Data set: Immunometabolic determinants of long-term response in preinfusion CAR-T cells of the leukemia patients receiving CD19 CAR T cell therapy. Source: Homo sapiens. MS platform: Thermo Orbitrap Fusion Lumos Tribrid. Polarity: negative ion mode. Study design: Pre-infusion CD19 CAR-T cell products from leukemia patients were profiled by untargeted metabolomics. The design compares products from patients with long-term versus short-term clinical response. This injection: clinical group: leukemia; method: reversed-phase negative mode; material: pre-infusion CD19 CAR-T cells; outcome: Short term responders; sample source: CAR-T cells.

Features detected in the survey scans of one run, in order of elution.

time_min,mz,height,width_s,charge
1.50,473.2975,2.3e5,3,1
1.50,351.1766,2.1e5,3,1
1.50,427.2918,2.1e5,3,1
1.50,260.0234,1.5e5,5,-
1.50,304.1784,1.4e5,3,-
1.50,259.0157,1.1e5,5,-
1.50,420.0987,1.1e5,4,1
1.50,338.1395,1.1e5,3,-
1.50,224.0468,9.2e4,5,-
1.50,215.0256,8.9e4,3,-
1.50,400.1397,8.9e4,4,-
1.50,103.9203,8.2e4,4,-
1.50,336.1308,8.0e4,5,-
1.50,416.1559,7.8e4,5,-
1.50,302.1627,7.6e4,3,-
1.50,143.9098,6.8e4,5,-
1.50,346.1730,5.5e4,3,-
1.50,343.1439,5.0e4,4,-
1.50,278.0602,5.0e4,5,-
1.50,311.0556,4.9e4,5,-
1.50,214.0181,4.7e4,5,-
1.50,262.0212,4.6e4,5,-
1.50,105.9359,4.5e4,4,-
1.51,269.0445,2.9e5,5,-
1.51,124.1220,1.4e5,4,-
1.51,122.8943,9.0e4,24,-
1.51,248.9869,8.5e4,5,-
1.51,315.0502,7.4e4,5,-
1.51,613.1404,6.7e4,4,-
1.51,250.9839,5.5e4,5,-
1.51,288.9579,4.5e4,5,-
1.51,408.9624,4.4e4,6,-
1.52,284.9636,1.2e5,5,-
1.52,286.9606,1.1e5,5,-
1.52,135.8949,4.7e4,7,-
1.53,100.9337,1.6e5,8,-
1.53,132.9236,1.4e5,9,-
1.53,482.1025,9.8e4,3,1
1.54,115.9209,3.5e5,14,-
1.54,129.9365,1.2e5,32,-
1.54,162.8937,7.9e4,168,-
1.54,137.8992,5.7e4,29,-
1.54,137.0246,5.6e4,205,-
1.54,160.8929,4.6e4,53,-
1.55,217.8655,2.9e5,5,-
1.55,209.8335,1.6e5,4,-
1.55,161.8500,6.0e4,5,-
1.55,163.8470,5.1e4,5,-
1.57,283.8560,2.8e5,5,-
1.57,277.8212,2.5e5,3,-
1.57,303.9136,7.3e4,5,-
1.57,255.8610,6.9e4,5,-
1.57,258.9158,5.9e4,7,-
1.57,180.9733,5.7e4,7,-
1.57,271.8318,5.6e4,3,-
1.57,257.8577,5.5e4,6,-
1.58,248.9604,3.3e5,4,-
1.58,353.8405,2.8e5,3,-
1.58,226.9785,2.2e5,4,-
1.58,285.8531,1.8e5,5,-
1.58,309.9012,1.8e5,5,1
1.58,333.8775,9.2e4,3,-
1.58,231.8849,9.1e4,6,-
1.58,429.8598,8.2e4,3,-
1.58,361.8725,7.7e4,3,-
1.58,213.9185,7.1e4,6,-
1.58,275.9186,5.6e4,5,-
1.58,293.8848,5.5e4,6,-
1.58,251.8223,5.0e4,27,-
1.58,411.8935,4.7e4,3,-
1.60,212.9108,1.4e5,6,1
1.60,444.0331,1.2e5,3,-
1.60,202.0994,1.1e5,7,-
1.60,434.9445,9.7e4,3,-
1.60,466.0151,8.4e4,3,-
1.60,116.0355,7.2e4,357,-
1.60,436.0516,7.0e4,4,-
1.60,460.0494,5.3e4,3,-
1.60,513.9672,5.2e4,3,-
1.61,693.1201,3.2e5,2,1
1.61,404.0148,1.7e5,3,-
1.61,199.0386,1.5e5,3,-
1.61,715.1018,1.2e5,3,-
1.61,117.0193,1.1e5,2,-
1.61,808.3126,9.7e4,37,-
1.61,512.9606,9.4e4,3,-
1.61,485.9739,8.4e4,3,1
1.61,482.0312,7.0e4,3,-
1.61,435.9517,5.8e4,3,-
1.61,458.0337,5.4e4,3,-
1.62,241.8922,1.3e5,27,-
1.62,202.4756,1.2e5,6,-
1.62,201.6858,9.6e4,7,-
1.62,202.1057,8.5e4,6,-
1.62,116.9327,8.2e4,11,-
1.62,202.0494,7.3e4,11,-
1.62,406.0120,6.3e4,3,-
1.62,202.0397,6.0e4,8,-
1.63,202.1023,1.1e5,5,-
1.63,709.1149,8.0e4,2,-
1.64,114.9342,2.4e5,7,-
1.64,461.9764,1.9e5,4,1
1.64,384.0332,1.9e5,3,1
1.64,460.9682,5.7e4,3,-
1.64,506.9736,4.5e4,3,-
1.66,215.8863,1.8e5,8,-
1.66,144.9595,9.6e4,8,-
1.66,178.9206,9.2e4,7,-
1.66,202.0538,8.3e4,3,-
1.66,259.8718,7.0e4,8,-
1.66,208.9833,6.2e4,8,-
1.67,213.8893,2.9e5,7,-
1.67,171.9472,2.7e5,8,-
1.67,231.9677,2.4e5,6,-
1.67,157.0121,2.1e5,8,-
1.67,188.9495,1.9e5,8,1
1.67,223.9182,1.1e5,8,-
1.67,243.9681,1.1e5,6,-
1.67,201.0399,1.1e5,5,-
1.67,146.9832,7.3e4,8,-
1.67,239.9130,5.7e4,8,-
1.68,233.9470,2.6e5,9,-
1.68,257.8193,5.4e4,10,-
1.70,157.8633,2.0e5,20,-
1.70,159.8603,1.4e5,20,-
1.70,111.0202,1.2e5,41,-
1.70,202.0540,7.1e4,10,-
1.70,369.0220,4.8e4,9,-
1.71,255.8223,5.5e4,11,-
1.72,112.9993,2.6e5,22,-
1.73,202.1085,5.4e4,6,-
1.74,114.9343,2.4e5,23,-
1.75,118.9270,1.5e5,6,-
1.76,127.0151,1.4e5,47,-
1.77,128.0354,1.2e5,22,-
1.80,126.9051,1.7e5,4,-
1.80,163.8977,6.7e4,18,-
1.80,161.8501,6.7e4,15,-
1.80,163.8471,6.1e4,14,-
1.81,129.9365,1.1e5,6,-
1.82,202.0898,2.6e5,16,-
1.82,201.6826,6.8e4,9,-
1.82,116.9330,4.5e4,12,-
1.85,118.9269,1.4e5,2,-
1.85,119.9076,6.6e4,18,-
1.85,187.8737,5.2e4,15,-
1.86,217.8656,3.3e5,16,-
1.86,129.9365,1.3e5,7,-
1.86,342.8251,5.6e4,15,-
1.87,125.8733,2.3e5,6,-
1.87,219.8627,5.5e4,15,-
1.89,307.8562,1.5e5,14,-
1.89,135.9022,1.3e5,19,-
1.89,336.8591,6.7e4,14,-
1.90,306.0767,2.9e5,9,-
1.90,352.8539,2.2e5,17,-
1.90,233.9309,1.0e5,27,-
1.90,420.8413,9.4e4,15,1
1.90,202.4751,7.6e4,7,-
1.90,309.8567,6.1e4,17,-
1.91,261.8511,1.9e5,26,-
1.91,197.9034,1.2e5,18,-
1.91,102.9489,7.7e4,28,-
1.91,146.9236,7.2e4,28,-
1.91,101.9413,4.9e4,44,-
1.92,239.9031,7.0e4,18,-
1.93,192.9293,8.4e4,28,-
1.94,118.9271,1.4e5,17,-
1.94,122.0249,1.3e5,161,-
1.95,114.0275,4.9e4,2,-
1.98,115.9209,2.7e5,25,-
1.98,112.9994,2.7e5,44,-
1.98,112.0153,2.2e5,2,-
1.98,201.6824,9.9e4,7,-
1.98,350.9052,6.2e4,13,-
1.98,132.0383,5.7e4,2,-
1.98,349.8976,4.4e4,13,-
1.99,283.9337,3.2e5,10,-
1.99,361.9501,1.4e5,12,-
1.99,202.4728,1.2e5,7,-
1.99,285.9307,1.1e5,11,-
1.99,285.0149,8.7e4,11,-
1.99,565.9166,6.9e4,8,-
1.99,284.9414,4.5e4,9,-
2.00,202.0581,2.3e5,12,-
2.00,316.9526,2.0e5,11,1
2.00,393.8878,1.8e5,12,-
2.00,202.0962,1.8e5,12,-
2.00,435.0619,1.8e5,8,1
2.00,518.9029,1.7e5,10,1
2.00,442.0144,1.4e5,8,1
2.00,202.0519,1.3e5,10,-
2.00,128.0356,1.2e5,20,-
2.00,543.9350,1.2e5,8,1
2.00,692.9740,1.1e5,8,-
2.00,202.1025,1.0e5,8,-
2.00,337.9525,9.7e4,9,-
2.00,159.9771,9.0e4,10,-
2.00,662.0444,8.4e4,8,1
2.00,187.9729,8.3e4,8,-
